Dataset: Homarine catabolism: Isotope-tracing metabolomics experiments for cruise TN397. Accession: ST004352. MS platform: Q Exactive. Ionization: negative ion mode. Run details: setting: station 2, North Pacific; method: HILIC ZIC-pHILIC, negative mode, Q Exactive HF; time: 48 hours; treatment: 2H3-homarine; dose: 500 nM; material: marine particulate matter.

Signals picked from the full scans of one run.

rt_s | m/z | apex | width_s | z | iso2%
1470 | 90.0184 | 6.0e4 | 11 | - | -
1470 | 142.0249 | 5.4e4 | 21 | - | -
1470 | 123.0077 | 5.0e4 | 41 | - | -
1470 | 159.0403 | 4.4e4 | 9 | - | -
1471 | 85.0283 | 1.2e5 | 91 | - | -
1471 | 61.0274 | 7.1e4 | 24 | - | -
1472 | 82.0399 | 4.2e5 | 17 | - | -
1472 | 84.0272 | 2.0e5 | 78 | - | -
1472 | 103.0389 | 7.0e4 | 30 | - | -
1472 | 208.0725 | 4.5e4 | 8 | - | -
1473 | 101.0233 | 2.9e5 | 85 | - | -
1473 | 116.0244 | 1.9e5 | 32 | - | -
1473 | 160.0621 | 6.7e4 | 91 | - | -
1473 | 93.0276 | 6.7e4 | 49 | - | -
1473 | 66.0165 | 6.5e4 | 33 | - | -
1473 | 92.9587 | 5.3e4 | 30 | - | -
1474 | 61.0086 | 1.3e5 | 7 | - | -
1474 | 219.0884 | 5.4e4 | 28 | - | -
1474 | 198.0516 | 5.3e4 | 7 | - | -
1474 | 132.0557 | 5.6e5 | 25 | - | -
1474 | 61.0007 | 4.6e5 | 42 | - | -
1474 | 124.0142 | 9.4e4 | 65 | - | -
1474 | 165.0298 | 6.0e4 | 28 | - | -
1474 | 84.0443 | 5.3e4 | 23 | - | -
1474 | 112.0267 | 5.0e4 | 35 | - | -
1475 | 87.0076 | 4.2e5 | 49 | - | -
1475 | 139.0504 | 3.1e5 | 77 | - | -
1475 | 110.0236 | 2.6e5 | 31 | - | -
1475 | 87.0188 | 2.5e5 | 35 | - | -
1475 | 129.0296 | 2.4e5 | 71 | - | -
1475 | 93.0195 | 6.6e4 | 26 | - | -
1475 | 128.0092 | 6.4e4 | 39 | - | -
1475 | 166.0250 | 6.3e4 | 44 | - | -
1475 | 227.0573 | 5.5e4 | 9 | - | -
1475 | 184.0359 | 5.3e4 | 9 | - | -
1475 | 117.0546 | 5.2e4 | 26 | - | -
1475 | 80.0129 | 5.1e4 | 31 | - | -
1475 | 106.0162 | 4.5e4 | 11 | - | -
1475 | 218.0681 | 4.4e4 | 6 | - | -
1476 | 69.0082 | 6.3e5 | 71 | - | -
1476 | 61.0174 | 3.1e5 | 9 | - | -
1476 | 186.0779 | 4.5e4 | 39 | - | -
1477 | 61.0034 | 1.0e5 | 8 | - | -
1478 | 143.1068 | 2.4e5 | 290 | - | -
1478 | 68.0242 | 6.8e4 | 10 | - | -
1478 | 111.9879 | 5.5e4 | 67 | - | -
1479 | 132.0293 | 5.3e4 | 54 | - | -
1479 | 112.9845 | 5.0e4 | 24 | - | -
1480 | 61.0360 | 9.0e4 | 31 | - | -
1481 | 110.0349 | 5.9e5 | 49 | - | -
1481 | 114.0186 | 4.4e5 | 19 | - | -
1481 | 123.0189 | 3.6e5 | 67 | - | -
1481 | 110.0430 | 2.1e5 | 34 | - | -
1481 | 127.0139 | 1.4e5 | 61 | - | -
1481 | 123.0301 | 8.0e4 | 19 | - | -
1481 | 119.0352 | 7.0e4 | 31 | - | -
1481 | 199.0620 | 4.7e4 | 8 | - | -
1482 | 121.0397 | 6.0e5 | 78 | - | -
1482 | 137.0347 | 5.8e5 | 71 | - | -
1482 | 93.0083 | 5.1e5 | 22 | - | -
1482 | 124.0506 | 4.8e5 | 33 | - | -
1482 | 72.0079 | 3.7e5 | 73 | - | -
1482 | 100.0029 | 3.6e5 | 64 | - | -
1482 | 85.0032 | 3.5e5 | 23 | - | -
1482 | 127.0503 | 2.9e5 | 71 | - | -
1482 | 100.0393 | 2.2e5 | 91 | - | -
1482 | 129.0911 | 1.8e5 | 23 | - | -
1482 | 109.0032 | 1.2e5 | 29 | - | -
1482 | 173.0825 | 7.3e4 | 31 | - | -
1482 | 206.0679 | 5.8e4 | 18 | - | -
1482 | 126.0663 | 4.4e4 | 35 | - | -
1483 | 72.9919 | 4.3e5 | 65 | - | -
1483 | 71.0127 | 1.8e5 | 54 | - | -
1483 | 124.0394 | 7.7e4 | 30 | - | -
1483 | 221.0679 | 5.9e4 | 9 | - | -
1483 | 165.0663 | 5.6e4 | 8 | - | -
1484 | 61.9960 | 4.5e5 | 74 | - | -
1484 | 232.0838 | 5.0e4 | 44 | - | -
1485 | 143.0352 | 4.7e4 | 10 | - | -
1486 | 88.0029 | 3.3e5 | 82 | - | -
1486 | 82.0399 | 4.0e5 | 7 | - | -
1486 | 101.0345 | 2.4e5 | 78 | - | -
1486 | 102.0185 | 2.2e5 | 65 | - | -
1486 | 96.0192 | 1.1e5 | 65 | - | -
1486 | 100.0222 | 4.4e4 | 12 | - | -
1487 | 115.0138 | 1.9e5 | 54 | - | -
1487 | 102.0549 | 1.1e5 | 51 | - | -
1487 | 122.0237 | 9.1e4 | 20 | - | -
1488 | 110.0237 | 2.4e5 | 21 | - | -
1488 | 61.0269 | 9.1e4 | 56 | - | -
1488 | 138.9134 | 5.7e4 | 7 | - | -
1491 | 95.9790 | 5.1e4 | 25 | - | -
1491 | 157.0113 | 5.0e4 | 21 | - | -
1491 | 207.0520 | 4.4e4 | 50 | - | -
1493 | 120.0273 | 4.5e4 | 12 | - | -
1494 | 132.9833 | 6.0e5 | 7 | - | -
1494 | 129.0910 | 1.4e5 | 10 | - | -
1494 | 120.9712 | 4.9e4 | 18 | - | -
1495 | 87.0440 | 4.7e5 | 7 | - | -
1495 | 82.0399 | 3.8e5 | 6 | - | -
1495 | 87.0076 | 3.7e5 | 5 | - | -
1495 | 128.0343 | 1.7e5 | 77 | - | -
1495 | 99.0440 | 4.6e4 | 10 | - | -
1496 | 115.0753 | 4.5e5 | 10 | 1 | -
1496 | 114.0186 | 4.2e5 | 11 | - | -
1496 | 89.0232 | 1.8e5 | 78 | - | -
1496 | 83.0001 | 6.2e4 | 46 | - | -
1496 | 228.0698 | 5.3e4 | 38 | - | -
1496 | 172.9761 | 4.9e4 | 6 | - | -
1496 | 68.0242 | 4.8e4 | 13 | - | -
1497 | 61.0009 | 4.3e5 | 15 | - | -
1497 | 93.0334 | 3.6e5 | 11 | - | -
1497 | 112.9982 | 2.5e5 | 77 | - | -
1497 | 107.0433 | 1.7e5 | 7 | - | -
1497 | 92.0494 | 1.6e5 | 269 | - | -
1497 | 106.0161 | 4.7e4 | 16 | - | -
1498 | 116.0342 | 1.6e5 | 66 | - | -
